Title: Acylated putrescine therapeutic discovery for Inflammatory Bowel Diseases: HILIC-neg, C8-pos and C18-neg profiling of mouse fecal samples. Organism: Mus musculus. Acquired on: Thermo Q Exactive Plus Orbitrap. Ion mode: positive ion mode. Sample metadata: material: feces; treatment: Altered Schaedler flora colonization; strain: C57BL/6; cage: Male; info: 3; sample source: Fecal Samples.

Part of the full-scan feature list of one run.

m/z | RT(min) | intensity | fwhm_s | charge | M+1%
252.046 | 6.96 | 2.3e5 | 33 | - | -
609.788 | 6.97 | 6.5e5 | 9 | 3 | 105
663.480 | 6.97 | 2.9e5 | 7 | - | -
731.864 | 6.97 | 4.2e5 | 7 | 1 | 42
648.470 | 6.97 | 2.8e5 | 9 | - | -
553.406 | 6.97 | 2.5e5 | 7 | - | -
397.347 | 6.97 | 1.3e6 | 4 | 1 | 34
400.379 | 6.97 | 8.4e5 | 4 | - | -
717.188 | 6.98 | 4.8e5 | 7 | 3 | 124
610.457 | 6.98 | 3.5e5 | 7 | - | -
633.794 | 6.98 | 2.8e5 | 8 | 3 | 112
906.167 | 6.98 | 2.7e5 | 9 | - | -
682.577 | 6.99 | 3.5e5 | 5 | 1 | 48
419.329 | 6.99 | 2.6e5 | 3 | - | -
542.400 | 6.99 | 2.8e5 | 6 | 2 | 61
595.113 | 7.00 | 6.9e5 | 8 | 3 | 84
702.847 | 7.00 | 6.4e5 | 7 | - | -
365.339 | 7.00 | 3.9e5 | 7 | - | -
542.650 | 7.00 | 2.6e5 | 7 | - | -
622.949 | 7.00 | 2.5e5 | 6 | 2 | 78
393.334 | 7.01 | 1.0e6 | 3 | 1 | 23
814.527 | 7.01 | 5.9e5 | 5 | 1 | 51
617.418 | 7.01 | 5.5e5 | 5 | 1 | 41
883.653 | 7.01 | 3.8e5 | 8 | 2 | 90
619.119 | 7.01 | 2.5e5 | 7 | - | -
862.140 | 7.01 | 4.1e5 | 9 | 2 | 55
399.398 | 7.01 | 3.8e5 | 4 | 1 | 39
623.201 | 7.01 | 2.8e5 | 6 | - | -
634.462 | 7.01 | 2.3e5 | 8 | - | -
702.513 | 7.01 | 5.7e5 | 7 | 1 | 31
579.462 | 7.01 | 3.6e5 | 4 | - | -
371.352 | 7.01 | 2.5e5 | 3 | - | -
703.181 | 7.02 | 4.4e5 | 7 | - | -
611.943 | 7.02 | 2.3e5 | 6 | 2 | 90
634.207 | 7.02 | 2.3e5 | 6 | - | -
688.506 | 7.02 | 5.8e5 | 5 | - | -
580.437 | 7.02 | 5.5e5 | 9 | 3 | 100
861.639 | 7.02 | 4.1e5 | 9 | 1 | 54
755.561 | 7.02 | 3.0e5 | 4 | 1 | 41
488.447 | 7.02 | 2.3e5 | 5 | 1 | 36
457.404 | 7.02 | 2.3e5 | 3 | - | -
421.383 | 7.03 | 9.8e5 | 4 | 1 | 33
608.432 | 7.03 | 6.8e5 | 4 | 1 | 35
687.837 | 7.03 | 6.4e5 | 7 | 1 | 36
383.331 | 7.03 | 6.3e5 | 5 | 1 | 28
404.410 | 7.03 | 4.6e5 | 3 | 1 | 29
411.324 | 7.03 | 4.0e5 | 4 | 1 | 25
973.804 | 7.03 | 3.9e5 | 3 | 1 | 59
692.469 | 7.03 | 3.1e5 | 5 | 1 | 41
732.684 | 7.03 | 2.6e5 | 5 | 1 | 53
619.454 | 7.03 | 3.0e5 | 9 | - | -
615.368 | 7.03 | 2.6e5 | 12 | - | -
673.830 | 7.04 | 5.9e5 | 7 | - | -
612.194 | 7.04 | 3.0e5 | 6 | - | -
520.637 | 7.04 | 2.3e5 | 5 | - | -
839.626 | 7.05 | 1.0e6 | 9 | 2 | 92
688.171 | 7.05 | 7.5e5 | 7 | - | -
581.106 | 7.05 | 3.1e5 | 7 | - | -
674.165 | 7.05 | 2.7e5 | 5 | - | -
371.400 | 7.05 | 7.4e5 | 4 | 1 | 23
566.430 | 7.05 | 5.4e5 | 8 | - | -
505.404 | 7.05 | 4.0e5 | 3 | 1 | 32
447.383 | 7.05 | 3.3e5 | 4 | - | -
531.644 | 7.05 | 3.0e5 | 7 | - | -
600.936 | 7.05 | 2.6e5 | 7 | - | -
795.237 | 7.05 | 2.4e5 | 6 | 3 | 112
565.762 | 7.05 | 1.0e6 | 10 | 1 | 21
673.161 | 7.05 | 6.5e5 | 8 | 3 | 133
469.365 | 7.05 | 5.4e5 | 4 | 1 | 34
590.181 | 7.05 | 3.7e5 | 6 | - | -
325.310 | 7.05 | 2.5e5 | 4 | - | -
553.441 | 7.06 | 3.3e5 | 4 | 1 | 41
601.187 | 7.06 | 3.2e5 | 7 | - | -
939.596 | 7.06 | 7.0e5 | 3 | 1 | 55
575.422 | 7.06 | 4.3e5 | 4 | - | -
711.844 | 7.06 | 2.3e5 | 7 | 3 | 114
934.641 | 7.07 | 9.5e5 | 3 | 1 | 59
464.410 | 7.07 | 5.7e5 | 4 | 1 | 35
780.561 | 7.07 | 2.8e5 | 7 | 3 | 132
589.930 | 7.07 | 2.6e5 | 7 | - | -
841.130 | 7.07 | 2.5e5 | 7 | - | -
955.570 | 7.07 | 2.3e5 | 3 | 1 | 71
658.820 | 7.07 | 8.0e5 | 9 | 3 | 71
578.923 | 7.07 | 3.0e5 | 7 | - | -
566.096 | 7.08 | 8.5e5 | 11 | 1 | 9
594.450 | 7.08 | 2.7e5 | 4 | - | -
766.555 | 7.08 | 2.9e5 | 7 | - | -
590.431 | 7.08 | 2.4e5 | 7 | - | -
659.491 | 7.09 | 2.4e5 | 6 | - | -
644.480 | 7.09 | 5.8e5 | 8 | - | -
765.886 | 7.09 | 3.2e5 | 8 | 1 | 50
957.201 | 7.09 | 2.5e5 | 7 | - | -
682.492 | 7.10 | 2.5e5 | 9 | 1 | 49
697.503 | 7.10 | 2.9e5 | 7 | - | -
766.220 | 7.10 | 4.3e5 | 7 | - | -
579.174 | 7.10 | 3.3e5 | 6 | - | -
658.486 | 7.11 | 7.8e5 | 8 | - | -
736.535 | 7.11 | 5.4e5 | 9 | - | -
409.347 | 7.11 | 3.6e5 | 5 | 1 | 33
751.210 | 7.11 | 4.3e5 | 8 | 3 | 133
579.425 | 7.11 | 2.5e5 | 7 | - | -
643.811 | 7.12 | 7.8e5 | 9 | 3 | 123
498.346 | 7.12 | 3.2e5 | 11 | 1 | 41
567.916 | 7.12 | 3.2e5 | 8 | - | -
934.686 | 7.12 | 2.8e5 | 9 | 2 | 109
644.814 | 7.12 | 2.6e5 | 8 | - | -
503.302 | 7.12 | 2.3e5 | 9 | 1 | 38
522.392 | 7.13 | 3.5e5 | 4 | 1 | 34
629.135 | 7.14 | 9.3e5 | 9 | 3 | 98
467.386 | 7.14 | 5.8e5 | 4 | 1 | 43
556.910 | 7.14 | 3.1e5 | 7 | 2 | 104
667.817 | 7.14 | 2.6e5 | 8 | 3 | 115
682.827 | 7.14 | 2.6e5 | 9 | - | -
416.410 | 7.14 | 1.3e6 | 5 | 1 | 28
568.167 | 7.14 | 3.7e5 | 7 | 2 | 39
399.383 | 7.14 | 9.4e5 | 5 | 1 | 28
736.869 | 7.14 | 5.4e5 | 9 | 3 | 72
557.161 | 7.15 | 3.5e5 | 6 | 2 | 39
653.142 | 7.15 | 3.0e5 | 8 | - | -
397.415 | 7.15 | 7.1e5 | 4 | - | -
546.404 | 7.15 | 2.4e5 | 7 | - | -
453.370 | 7.16 | 4.7e5 | 10 | - | -
638.801 | 7.16 | 2.5e5 | 7 | - | -
614.460 | 7.16 | 8.7e5 | 10 | 3 | 103
912.673 | 7.16 | 3.5e5 | 8 | 1 | 78
600.119 | 7.17 | 8.5e5 | 9 | - | -
707.519 | 7.17 | 8.0e5 | 8 | 3 | 67
721.860 | 7.17 | 6.4e5 | 7 | 3 | 116
545.903 | 7.17 | 3.5e5 | 5 | - | -
653.477 | 7.17 | 2.9e5 | 9 | - | -
913.175 | 7.18 | 4.1e5 | 7 | 1 | 27
615.697 | 7.18 | 3.5e5 | 7 | - | -
546.154 | 7.18 | 3.2e5 | 7 | - | -
626.704 | 7.18 | 2.7e5 | 6 | - | -
891.161 | 7.18 | 4.3e5 | 9 | 2 | 64
407.329 | 7.19 | 5.1e5 | 4 | 1 | 33
599.785 | 7.19 | 7.7e5 | 10 | - | -
707.184 | 7.19 | 7.1e5 | 7 | 1 | 40
600.452 | 7.19 | 6.9e5 | 10 | 1 | 8
524.141 | 7.19 | 2.9e5 | 9 | - | -
535.398 | 7.19 | 2.4e5 | 6 | - | -
638.466 | 7.20 | 2.7e5 | 7 | - | -
650.443 | 7.20 | 2.6e5 | 4 | 1 | 37
453.334 | 7.20 | 3.7e5 | 5 | - | -
535.148 | 7.20 | 2.9e5 | 7 | 2 | 49
551.425 | 7.21 | 1.3e6 | 5 | 1 | 44
868.647 | 7.21 | 9.5e5 | 10 | 2 | 106
692.509 | 7.21 | 7.9e5 | 8 | 3 | 112
397.368 | 7.21 | 4.8e5 | 4 | 1 | 30
890.660 | 7.21 | 4.4e5 | 8 | - | -
523.890 | 7.21 | 2.7e5 | 9 | - | -
534.897 | 7.21 | 2.7e5 | 7 | - | -
506.400 | 7.21 | 2.4e5 | 3 | 1 | 34
585.778 | 7.21 | 7.6e5 | 10 | - | -
604.691 | 7.21 | 4.0e5 | 7 | 2 | 40
800.243 | 7.21 | 3.4e5 | 6 | - | -
446.421 | 7.21 | 2.7e5 | 4 | - | -
814.919 | 7.21 | 2.5e5 | 7 | 3 | 97
870.152 | 7.21 | 2.5e5 | 9 | - | -
561.415 | 7.22 | 4.0e5 | 4 | 1 | 35
397.383 | 7.22 | 3.5e5 | 5 | 1 | 30
615.948 | 7.22 | 3.0e5 | 6 | - | -
677.833 | 7.22 | 9.0e5 | 7 | 3 | 109
593.435 | 7.22 | 3.7e5 | 7 | - | -
586.112 | 7.22 | 3.5e5 | 7 | - | -
585.109 | 7.23 | 1.3e6 | 10 | 3 | 92
397.347 | 7.23 | 8.8e5 | 4 | 1 | 32
785.233 | 7.23 | 3.4e5 | 7 | 1 | 59
604.437 | 7.23 | 2.6e5 | 5 | 2 | 103
800.578 | 7.23 | 2.5e5 | 8 | - | -
615.443 | 7.23 | 2.4e5 | 6 | - | -
569.416 | 7.23 | 5.7e5 | 3 | 1 | 35
869.650 | 7.23 | 5.3e5 | 9 | - | -
593.684 | 7.24 | 4.1e5 | 7 | - | -
785.568 | 7.25 | 4.4e5 | 6 | 1 | 18
785.902 | 7.25 | 2.9e5 | 8 | - | -
593.935 | 7.26 | 2.8e5 | 7 | - | -
799.909 | 7.26 | 2.7e5 | 8 | - | -
478.426 | 7.26 | 6.4e5 | 4 | - | -
770.558 | 7.26 | 5.0e5 | 6 | 3 | 101
582.678 | 7.26 | 4.3e5 | 7 | - | -
963.707 | 7.27 | 2.7e5 | 8 | - | -
663.158 | 7.27 | 1.1e6 | 8 | 3 | 95
599.447 | 7.27 | 8.8e5 | 8 | - | -
682.448 | 7.27 | 4.1e5 | 4 | - | -
571.421 | 7.27 | 3.9e5 | 7 | - | -
771.561 | 7.27 | 2.3e5 | 7 | - | -
568.428 | 7.28 | 1.2e6 | 8 | - | -
649.151 | 7.28 | 7.4e5 | 8 | - | -
756.551 | 7.28 | 4.6e5 | 7 | - | -
653.454 | 7.28 | 4.0e5 | 9 | 1 | 59
582.427 | 7.28 | 3.8e5 | 7 | 2 | 95
985.720 | 7.28 | 2.4e5 | 7 | 2 | 122
648.483 | 7.29 | 1.1e6 | 9 | 3 | 118
771.227 | 7.29 | 3.5e5 | 7 | - | -
964.209 | 7.29 | 3.1e5 | 8 | 2 | 71
447.347 | 7.29 | 1.1e6 | 5 | 1 | 33
755.882 | 7.29 | 5.2e5 | 7 | 3 | 130
571.671 | 7.29 | 4.5e5 | 7 | 2 | 38
379.355 | 7.29 | 2.3e5 | 4 | - | -
469.330 | 7.30 | 5.4e5 | 5 | 1 | 33
649.486 | 7.30 | 3.2e5 | 8 | - | -
741.876 | 7.30 | 5.4e5 | 8 | - | -
571.922 | 7.30 | 3.9e5 | 6 | - | -
756.886 | 7.30 | 3.2e5 | 6 | - | -
672.824 | 7.30 | 2.9e5 | 7 | - | -
560.665 | 7.30 | 4.5e5 | 6 | - | -
634.142 | 7.31 | 1.1e6 | 9 | - | -
410.350 | 7.31 | 2.8e5 | 4 | - | -
640.964 | 7.31 | 2.5e5 | 6 | 2 | 97
549.658 | 7.31 | 4.5e5 | 7 | - | -
941.695 | 7.31 | 3.7e5 | 7 | - | -
641.214 | 7.32 | 3.2e5 | 6 | - | -
409.347 | 7.32 | 8.5e5 | 4 | - | -
549.408 | 7.32 | 4.3e5 | 8 | - | -
741.207 | 7.33 | 5.9e5 | 8 | 3 | 121
442.405 | 7.33 | 5.2e5 | 4 | 1 | 37
560.414 | 7.33 | 4.1e5 | 7 | 2 | 94
646.427 | 7.33 | 3.5e5 | 4 | 1 | 43
629.957 | 7.33 | 3.3e5 | 7 | 2 | 91
634.810 | 7.33 | 3.1e5 | 9 | - | -
657.814 | 7.33 | 2.3e5 | 8 | - | -
726.531 | 7.33 | 8.0e5 | 8 | 3 | 113
634.476 | 7.33 | 7.2e5 | 9 | - | -
942.195 | 7.34 | 4.2e5 | 8 | - | -
727.535 | 7.34 | 3.7e5 | 7 | - | -
630.208 | 7.34 | 3.6e5 | 7 | - | -
742.210 | 7.34 | 3.1e5 | 7 | - | -
658.148 | 7.34 | 2.6e5 | 8 | - | -
633.807 | 7.35 | 1.2e6 | 9 | - | -
727.200 | 7.35 | 5.8e5 | 7 | - | -
919.681 | 7.35 | 4.6e5 | 9 | 1 | 68
549.909 | 7.35 | 3.1e5 | 7 | - | -
942.697 | 7.35 | 2.4e5 | 8 | - | -
538.902 | 7.35 | 2.8e5 | 8 | - | -
402.349 | 7.35 | 2.3e5 | 4 | 1 | 37
619.132 | 7.36 | 1.0e6 | 9 | 3 | 94
712.525 | 7.36 | 7.0e5 | 7 | - | -
449.154 | 7.36 | 5.4e5 | 92 | 1 | 27
920.183 | 7.36 | 4.4e5 | 10 | 2 | 71
538.652 | 7.36 | 3.9e5 | 7 | 2 | 34
819.590 | 7.36 | 2.8e5 | 8 | 3 | 83
804.915 | 7.37 | 3.9e5 | 8 | - | -
698.184 | 7.37 | 3.8e5 | 9 | - | -
618.951 | 7.37 | 3.4e5 | 7 | - | -
620.135 | 7.37 | 3.0e5 | 8 | - | -
897.668 | 7.37 | 9.5e5 | 9 | - | -
527.645 | 7.37 | 2.9e5 | 8 | - | -
619.801 | 7.38 | 6.4e5 | 10 | - | -
711.856 | 7.38 | 8.7e5 | 8 | 3 | 112
650.359 | 7.38 | 6.1e5 | 5 | 2 | 73
431.352 | 7.38 | 4.5e5 | 5 | 1 | 29
804.580 | 7.38 | 3.2e5 | 7 | - | -
819.256 | 7.38 | 2.5e5 | 7 | - | -
1037.256 | 7.38 | 2.4e5 | 8 | 1 | 38
366.140 | 7.38 | 5.6e5 | 4 | 1 | 17
619.201 | 7.38 | 4.3e5 | 8 | - | -
538.401 | 7.38 | 3.8e5 | 8 | - | -
354.373 | 7.38 | 3.4e5 | 4 | - | -
712.859 | 7.38 | 3.2e5 | 9 | - | -
607.944 | 7.38 | 3.2e5 | 8 | - | -
697.181 | 7.39 | 1.0e6 | 8 | 3 | 117
898.169 | 7.39 | 9.9e5 | 9 | 2 | 55
608.466 | 7.39 | 1.3e6 | 4 | 1 | 36
686.469 | 7.39 | 4.1e5 | 5 | - | -
608.195 | 7.40 | 5.3e5 | 7 | - | -
527.394 | 7.40 | 3.7e5 | 8 | 2 | 62
685.465 | 7.41 | 9.4e5 | 4 | - | -
645.473 | 7.41 | 5.4e5 | 3 | 1 | 44
608.444 | 7.41 | 3.0e5 | 8 | - | -
682.840 | 7.41 | 1.4e6 | 9 | 3 | 64
663.483 | 7.41 | 1.2e6 | 4 | 1 | 47
597.188 | 7.41 | 5.3e5 | 6 | - | -
566.419 | 7.41 | 4.3e5 | 4 | - | -
789.905 | 7.41 | 3.9e5 | 8 | 3 | 135
805.249 | 7.41 | 3.1e5 | 6 | - | -
369.352 | 7.42 | 1.2e6 | 3 | 1 | 31
516.638 | 7.42 | 2.7e5 | 7 | - | -
697.849 | 7.42 | 7.5e5 | 9 | - | -
597.439 | 7.42 | 3.9e5 | 5 | - | -
706.598 | 7.42 | 2.4e5 | 4 | - | -
666.732 | 7.43 | 3.1e5 | 4 | 2 | 46
704.583 | 7.43 | 3.0e5 | 4 | 1 | 50
776.233 | 7.43 | 2.3e5 | 7 | - | -
586.182 | 7.43 | 5.3e5 | 8 | - | -
682.505 | 7.44 | 1.1e6 | 8 | 1 | 36
596.937 | 7.44 | 4.6e5 | 6 | 1 | 22
655.725 | 7.44 | 2.9e5 | 8 | - | -
1014.741 | 7.44 | 2.5e5 | 8 | 2 | 89
775.229 | 7.44 | 5.8e5 | 7 | 3 | 117
761.557 | 7.44 | 2.9e5 | 8 | - | -
669.167 | 7.44 | 2.4e5 | 5 | - | -
760.888 | 7.45 | 1.0e6 | 7 | - | -
585.931 | 7.45 | 5.6e5 | 6 | 2 | 68
736.697 | 7.45 | 4.1e5 | 3 | 1 | 54
992.728 | 7.45 | 3.6e5 | 8 | 2 | 94
797.717 | 7.45 | 2.9e5 | 3 | 1 | 69
692.171 | 7.45 | 2.4e5 | 8 | - | -
586.683 | 7.45 | 2.3e5 | 6 | - | -
650.536 | 7.45 | 4.0e5 | 9 | 1 | 50
761.223 | 7.46 | 6.5e5 | 7 | - | -
575.175 | 7.46 | 5.4e5 | 9 | 2 | 43
574.924 | 7.46 | 5.0e5 | 6 | 2 | 100
563.918 | 7.46 | 4.8e5 | 7 | - | -
634.427 | 7.46 | 2.9e5 | 3 | 1 | 47
971.718 | 7.46 | 2.6e5 | 8 | - | -
775.898 | 7.46 | 4.6e5 | 8 | - | -
668.833 | 7.46 | 4.5e5 | 7 | - | -
861.513 | 7.46 | 2.9e5 | 4 | 1 | 59
653.823 | 7.46 | 9.5e5 | 8 | - | -
430.404 | 7.46 | 5.2e5 | 4 | - | -
691.836 | 7.46 | 2.5e5 | 6 | - | -
677.494 | 7.46 | 2.5e5 | 8 | - | -
553.390 | 7.47 | 9.1e5 | 3 | - | -
760.554 | 7.47 | 7.0e5 | 7 | - | -
1099.710 | 7.47 | 5.6e5 | 4 | - | -
745.878 | 7.47 | 7.9e5 | 7 | 3 | 117
970.715 | 7.47 | 3.4e5 | 9 | - | -
564.419 | 7.48 | 4.1e5 | 3 | - | -
644.467 | 7.48 | 2.6e5 | 9 | 2 | 128
644.718 | 7.48 | 3.4e5 | 8 | - | -
554.393 | 7.48 | 3.0e5 | 3 | - | -
655.976 | 7.48 | 2.4e5 | 6 | - | -
971.216 | 7.49 | 3.9e5 | 9 | - | -
564.168 | 7.49 | 6.8e5 | 7 | - | -
654.157 | 7.50 | 4.0e5 | 7 | - | -
653.489 | 7.50 | 1.4e6 | 9 | - | -
948.701 | 7.50 | 4.8e5 | 9 | 1 | 60
731.538 | 7.51 | 1.1e6 | 8 | - | -
639.482 | 7.51 | 4.0e5 | 7 | - | -
838.602 | 7.51 | 2.4e5 | 7 | 1 | 49
839.272 | 7.51 | 2.3e5 | 7 | - | -
639.148 | 7.51 | 8.5e5 | 10 | - | -
553.162 | 7.51 | 6.2e5 | 7 | - | -
657.593 | 7.51 | 5.7e5 | 4 | - | -
633.461 | 7.51 | 4.5e5 | 6 | 2 | 97
634.213 | 7.51 | 2.8e5 | 4 | - | -
580.530 | 7.51 | 3.2e5 | 4 | 1 | 42
541.904 | 7.52 | 5.0e5 | 7 | - | -
823.928 | 7.52 | 2.8e5 | 7 | 3 | 119
838.937 | 7.52 | 2.6e5 | 8 | - | -
451.376 | 7.52 | 1.3e6 | 3 | 1 | 29
564.431 | 7.52 | 1.1e6 | 3 | 1 | 37
405.373 | 7.52 | 1.1e6 | 4 | 1 | 25
446.420 | 7.52 | 9.2e5 | 3 | 1 | 24
731.872 | 7.52 | 8.3e5 | 7 | - | -
429.394 | 7.52 | 6.6e5 | 3 | 1 | 17
622.455 | 7.52 | 4.6e5 | 6 | 1 | 37
949.203 | 7.52 | 4.4e5 | 9 | - | -
579.438 | 7.52 | 3.0e5 | 10 | 1 | 48
658.596 | 7.52 | 2.4e5 | 3 | - | -
928.193 | 7.52 | 2.4e5 | 10 | - | -
638.479 | 7.53 | 1.3e6 | 10 | 3 | 110
731.203 | 7.53 | 1.0e6 | 8 | 1 | 46
569.385 | 7.53 | 5.9e5 | 5 | 1 | 36
542.155 | 7.53 | 5.5e5 | 8 | - | -
633.711 | 7.53 | 4.2e5 | 8 | - | -
809.252 | 7.53 | 4.1e5 | 6 | - | -
655.493 | 7.53 | 3.2e5 | 8 | 1 | 54
798.549 | 7.53 | 2.8e5 | 4 | 1 | 38
564.670 | 7.53 | 2.6e5 | 9 | - | -
623.206 | 7.53 | 2.5e5 | 7 | - | -
552.911 | 7.53 | 5.2e5 | 7 | 2 | 65
615.498 | 7.53 | 3.0e5 | 3 | 1 | 38
703.190 | 7.53 | 2.3e5 | 8 | - | -
407.350 | 7.54 | 1.0e6 | 3 | 1 | 25
444.420 | 7.54 | 9.2e5 | 3 | 1 | 35
622.956 | 7.54 | 4.4e5 | 6 | 2 | 39
395.367 | 7.54 | 3.8e5 | 4 | 1 | 28
427.378 | 7.54 | 3.6e5 | 5 | - | -
429.331 | 7.54 | 2.7e5 | 3 | - | -
716.528 | 7.54 | 1.1e6 | 9 | 3 | 122
449.375 | 7.54 | 9.3e5 | 4 | 1 | 32
926.688 | 7.54 | 8.8e5 | 10 | 2 | 108
809.587 | 7.54 | 5.7e5 | 7 | - | -
622.705 | 7.54 | 5.5e5 | 6 | - | -
611.949 | 7.54 | 5.2e5 | 6 | - | -
714.508 | 7.54 | 2.6e5 | 3 | 1 | 43
748.697 | 7.54 | 2.5e5 | 4 | - | -
795.580 | 7.54 | 2.3e5 | 8 | - | -
702.521 | 7.55 | 9.1e5 | 8 | - | -
795.246 | 7.55 | 4.8e5 | 7 | - | -
442.404 | 7.55 | 4.1e5 | 5 | - | -
592.421 | 7.55 | 3.6e5 | 6 | - | -
542.406 | 7.55 | 3.4e5 | 9 | - | -
458.436 | 7.55 | 2.4e5 | 4 | - | -
809.921 | 7.55 | 3.3e5 | 7 | - | -
794.577 | 7.56 | 5.1e5 | 8 | - | -
568.427 | 7.56 | 1.4e6 | 6 | - | -
600.448 | 7.56 | 8.3e5 | 6 | - | -
591.417 | 7.56 | 8.1e5 | 6 | - | -
567.421 | 7.56 | 7.6e5 | 13 | - | -
653.454 | 7.56 | 6.0e5 | 5 | 1 | 49
611.448 | 7.56 | 5.0e5 | 6 | - | -
717.531 | 7.56 | 4.7e5 | 7 | - | -
702.856 | 7.56 | 4.5e5 | 8 | - | -
681.242 | 7.56 | 2.3e5 | 2 | - | -
701.852 | 7.57 | 1.3e6 | 8 | 3 | 112
611.699 | 7.57 | 6.2e5 | 7 | 2 | 43
531.149 | 7.57 | 4.5e5 | 8 | - | -
